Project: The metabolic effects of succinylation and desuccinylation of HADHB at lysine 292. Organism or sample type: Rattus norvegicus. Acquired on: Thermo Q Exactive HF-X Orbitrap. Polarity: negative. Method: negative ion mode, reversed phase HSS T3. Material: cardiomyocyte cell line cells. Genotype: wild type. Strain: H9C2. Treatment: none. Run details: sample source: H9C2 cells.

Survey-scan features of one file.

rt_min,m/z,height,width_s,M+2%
8.84,165.0740,4.3e5,7,-
8.86,192.9573,1.4e6,12,-
8.86,170.8327,1.2e6,8,-
8.86,172.8300,9.8e5,6,-
8.86,168.8351,7.2e5,8,-
8.86,253.0919,5.8e5,30,-
8.86,78.9607,4.9e5,7,-
8.86,214.9053,4.6e5,37,-
8.87,197.8076,2.8e6,6,-
8.87,195.8099,2.5e6,8,-
8.87,199.8043,1.7e6,7,-
8.87,255.8217,8.5e5,5,-
8.87,219.8544,8.3e5,5,-
8.87,323.0272,8.1e5,10,-
8.87,119.9458,7.2e5,16,-
8.87,156.9244,6.7e5,39,-
8.87,841.5702,6.4e5,4,-
8.87,141.9352,5.5e5,10,-
8.87,179.8404,5.4e5,10,-
8.87,174.8272,5.1e5,5,-
8.87,311.2946,4.5e5,11,-
8.88,177.9116,3.7e6,6,-
8.88,134.8934,2.8e6,6,-
8.88,99.9246,2.7e6,10,-
8.88,153.8676,1.3e6,5,-
8.88,136.8908,9.7e5,6,-
8.88,257.8187,6.9e5,8,-
8.88,155.8643,6.7e5,4,-
8.88,221.8522,6.6e5,16,-
8.88,135.0492,4.1e5,22,-
8.89,146.9652,4.9e6,14,-
8.89,118.9257,4.8e6,22,-
8.89,294.4803,3.4e6,19,-
8.89,179.9090,1.4e6,5,-
8.89,199.9621,8.1e5,6,-
8.89,174.8861,7.2e5,12,-
8.89,115.9195,6.8e5,8,-
8.89,236.8867,6.7e5,23,-
8.89,161.9123,6.3e5,7,-
8.89,156.9434,6.2e5,9,-
8.89,174.9330,5.5e5,4,-
8.89,243.8990,4.3e5,15,-
8.91,94.9241,1.8e6,54,-
8.91,198.9310,8.9e5,6,-
8.91,230.2172,5.8e5,40,-
8.91,312.4624,5.1e5,25,-
8.91,178.9119,4.1e5,4,-
8.92,154.9273,2.2e6,35,-
8.92,529.9471,1.3e6,19,-
8.92,216.8531,1.1e6,6,-
8.92,548.9573,1.0e6,24,-
8.92,135.9699,4.2e5,8,-
8.92,382.5500,4.1e5,4,-
8.93,143.9901,1.0e6,15,-
8.93,332.8995,9.9e5,26,-
8.93,181.9460,7.3e5,13,-
8.93,255.0282,5.8e5,31,-
8.93,117.9318,4.3e5,10,-
8.94,506.9173,6.8e5,13,-
8.94,294.9803,6.2e5,14,-
8.94,611.9476,5.6e5,13,-
8.96,261.9611,1.7e6,28,-
8.96,523.9426,1.1e6,25,-
8.96,283.4677,5.1e5,8,-
8.96,83.0351,4.4e5,7,-
8.96,295.2271,4.4e5,3,-
8.97,273.4741,2.0e6,16,-
8.97,140.9940,1.7e6,38,-
8.97,301.9434,7.3e5,26,-
8.97,392.1193,6.2e5,28,-
8.97,165.0181,5.5e5,16,-
8.98,282.9658,3.2e6,17,-
8.98,274.4726,6.7e5,16,-
8.98,262.9586,5.7e5,18,-
8.98,396.9800,4.8e5,21,-
8.99,235.9492,1.1e6,16,-
8.99,210.8996,7.1e5,26,-
8.99,207.0495,4.1e5,7,-
8.99,187.0607,4.1e5,27,-
9.01,189.8572,1.6e6,21,-
9.01,87.0440,9.0e5,19,-
9.01,96.9624,7.5e5,16,-
9.01,159.9644,4.3e5,20,-
9.02,214.8791,8.7e5,15,-
9.03,186.8821,1.8e6,31,-
9.03,313.4571,1.1e6,23,-
9.03,191.0552,6.2e5,17,-
9.03,408.9376,4.7e5,20,-
9.04,524.9286,1.8e6,29,-
9.04,310.8343,8.0e5,28,-
9.04,200.9539,6.1e5,19,-
9.04,627.9198,6.0e5,17,-
9.04,194.9549,4.6e5,27,-
9.06,138.9977,1.5e6,38,-
9.06,292.9132,1.2e6,31,-
9.06,211.9046,9.0e5,13,-
9.06,364.9257,8.8e5,28,-
9.06,406.9363,7.9e5,19,-
9.06,301.4520,5.2e5,5,-
9.06,213.0171,4.4e5,31,-
9.06,203.8854,4.4e5,22,-
9.06,240.9202,4.1e5,58,-
9.07,230.8677,6.8e5,26,-
9.07,290.9330,5.7e5,25,-
9.07,224.8388,5.2e5,24,-
9.07,103.9191,4.8e5,22,-
9.07,563.9488,4.8e5,21,-
9.07,283.2825,4.5e5,15,-
9.08,384.8698,6.7e5,27,-
9.08,340.8806,5.2e5,11,-
9.08,244.8973,4.7e5,35,-
9.08,362.4452,4.1e5,7,-
9.09,142.9896,4.3e5,12,-
9.09,297.9439,4.0e5,12,-
9.10,197.8943,4.5e5,28,-
9.12,186.8644,2.4e6,34,-
9.12,188.8620,8.2e5,31,-
9.12,267.2327,5.7e5,28,-
9.12,207.9334,4.3e5,6,-
9.12,170.0442,4.2e5,16,-
9.13,188.9843,7.4e5,26,-
9.13,219.8544,4.1e5,7,-
9.14,196.8939,2.9e6,33,-
9.14,116.9370,9.8e5,13,-
9.14,284.8424,8.7e5,29,-
9.14,268.8685,5.6e5,19,-
9.14,309.4575,4.3e5,7,-
9.15,187.8597,2.5e6,22,-
9.15,160.1409,1.3e6,52,-
9.15,302.5327,7.7e5,35,-
9.15,222.8416,7.5e5,24,-
9.17,289.0093,1.3e6,23,-
9.17,260.9735,4.7e5,29,-
9.18,308.8869,9.9e5,37,-
9.18,159.8777,6.3e5,25,-
9.18,216.9763,4.7e5,30,-
9.19,96.9624,8.3e5,7,-
9.20,190.9638,5.0e5,31,-
9.22,248.8657,5.1e5,27,-
9.25,144.1098,1.3e6,55,-
9.25,252.4899,1.1e6,39,-
9.28,91.0287,6.3e5,3,-
9.29,106.0397,4.2e6,9,-
9.29,109.0395,3.1e6,11,-
9.29,392.4159,8.1e5,19,-
9.30,576.9061,6.7e5,38,-
9.32,96.9757,9.6e5,24,-
9.32,271.9393,5.7e5,11,-
9.33,154.9739,7.1e5,34,-
9.33,208.9821,4.5e5,38,-
9.38,96.9624,9.0e5,8,-
9.38,107.0241,8.0e5,11,-
9.38,91.0292,7.6e5,5,-
9.38,134.0348,5.3e5,7,-
9.38,148.0504,5.2e5,12,-
9.47,88.0393,5.8e6,8,-
9.47,91.0291,6.9e5,8,-
9.53,283.4538,8.0e5,40,-
9.53,119.0379,4.7e5,7,-
9.60,137.0026,5.3e5,23,-
9.65,83.0241,4.3e6,5,-
9.65,91.0290,4.2e5,8,-
9.65,279.4497,4.2e5,4,-
9.72,88.0393,5.5e6,11,-
9.82,88.0393,4.8e6,7,-
9.84,96.9757,7.2e5,9,-
